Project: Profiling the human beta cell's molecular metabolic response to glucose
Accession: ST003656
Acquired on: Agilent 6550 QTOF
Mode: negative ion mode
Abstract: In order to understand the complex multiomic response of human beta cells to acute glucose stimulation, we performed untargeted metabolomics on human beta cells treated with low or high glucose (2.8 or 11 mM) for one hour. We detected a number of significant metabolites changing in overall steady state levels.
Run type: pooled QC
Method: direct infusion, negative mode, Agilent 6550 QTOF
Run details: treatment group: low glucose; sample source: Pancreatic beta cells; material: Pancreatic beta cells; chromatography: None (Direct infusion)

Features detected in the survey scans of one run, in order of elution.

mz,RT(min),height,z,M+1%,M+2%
213.185,0.31,5.3e3,-,-,-
730.952,0.31,5.1e3,-,-,-
780.948,0.31,4.3e3,-,-,-
278.998,0.31,4.1e3,-,-,-
394.975,0.32,1.1e4,-,-,-
117.019,0.32,9.3e3,-,-,-
241.054,0.33,9.5e3,-,-,-
98.939,0.33,8.2e3,-,-,-
133.923,0.33,6.8e3,-,-,-
261.149,0.33,4.1e3,-,-,-
228.204,0.33,3.6e3,-,-,-
94.029,0.33,3.5e3,-,-,-
444.971,0.34,1.1e4,-,-,-
144.991,0.34,7.1e3,-,-,-
225.018,0.34,5.5e3,-,-,-
165.040,0.34,5.0e3,-,-,-
130.928,0.34,3.4e3,-,-,-
245.023,0.34,3.0e3,-,-,-
114.932,0.35,1.0e4,-,-,-
344.978,0.35,7.2e3,-,-,-
173.118,0.35,5.9e3,-,-,-
307.212,0.35,5.8e3,-,-,-
159.102,0.35,4.7e3,-,-,-
200.004,0.35,3.9e3,-,-,-
160.974,0.35,3.6e3,-,-,-
117.972,0.35,3.4e3,-,-,-
339.325,0.35,3.2e3,-,-,-
155.071,0.35,2.5e3,-,-,-
171.102,0.37,1.1e4,-,-,-
199.093,0.37,3.8e3,-,-,-
201.076,0.37,3.4e3,-,-,-
341.937,0.37,3.3e3,-,-,-
158.126,0.37,3.1e3,-,-,-
299.258,0.37,3.0e3,-,-,-
198.914,0.37,3.0e3,-,-,-
223.000,0.38,7.2e3,-,-,-
257.968,0.38,4.5e3,-,-,-
280.235,0.38,4.4e3,-,-,-
86.007,0.38,4.4e3,-,-,-
149.097,0.38,4.2e3,-,-,-
283.980,0.38,3.7e3,-,-,-
187.133,0.38,3.0e3,-,-,-
249.004,0.38,1.9e3,-,-,-
246.019,0.39,1.2e4,-,-,-
76.970,0.39,9.4e3,-,-,-
259.983,0.39,8.4e3,-,-,-
207.921,0.39,4.7e3,-,-,-
199.095,0.39,3.9e3,-,-,-
294.981,0.39,3.8e3,-,-,-
151.000,0.39,3.2e3,-,-,-
129.018,0.39,2.3e3,-,-,-
142.940,0.40,4.9e3,-,-,-
215.129,0.40,2.7e3,-,-,-
142.964,0.40,2.5e3,-,-,-
358.932,0.40,2.4e3,-,-,-
241.180,0.40,2.4e3,-,-,-
149.008,0.40,2.3e3,-,-,-
157.050,0.40,2.2e3,-,-,-
192.008,0.40,2.0e3,-,-,-
227.165,0.40,1.9e3,-,-,-
126.904,0.40,1.8e3,-,-,-
148.982,0.41,3.9e3,-,-,-
582.959,0.41,3.6e3,-,-,-
172.002,0.41,3.5e3,-,-,-
301.971,0.41,3.2e3,-,-,-
94.018,0.41,3.0e3,-,-,-
182.989,0.41,2.3e3,-,-,-
108.045,0.41,2.3e3,-,-,-
309.279,0.41,2.1e3,-,-,-
225.185,0.41,2.1e3,-,-,-
240.060,0.41,2.0e3,-,-,-
297.218,0.41,1.9e3,-,-,-
738.945,0.41,1.9e3,-,-,-
311.222,0.41,1.7e3,-,-,-
194.988,0.43,9.3e3,-,-,-
65.001,0.43,6.5e3,-,-,-
174.828,0.43,3.8e3,-,-,-
337.923,0.43,2.8e3,-,-,-
182.948,0.43,2.0e3,-,-,-
688.948,0.43,1.8e3,-,-,-
538.958,0.43,1.7e3,-,-,-
129.092,0.44,8.7e3,-,-,-
244.985,0.44,5.8e3,-,-,-
677.975,0.44,4.0e3,-,-,-
185.076,0.45,8.2e3,-,-,-
716.975,0.45,6.2e3,-,-,-
341.022,0.45,4.5e3,-,-,-
278.993,0.45,2.4e3,-,-,-
168.034,0.45,2.2e3,-,-,-
270.250,0.45,2.0e3,-,-,-
197.081,0.45,1.9e3,-,-,-
178.066,0.46,7.2e3,-,-,-
151.040,0.46,6.9e3,-,-,-
357.139,0.46,4.4e3,-,-,-
491.945,0.46,4.0e3,-,-,-
153.092,0.46,2.5e3,-,-,-
169.985,0.46,2.4e3,-,-,-
323.234,0.46,2.3e3,-,-,-
255.195,0.46,2.0e3,-,-,-
181.087,0.46,1.8e3,-,-,-
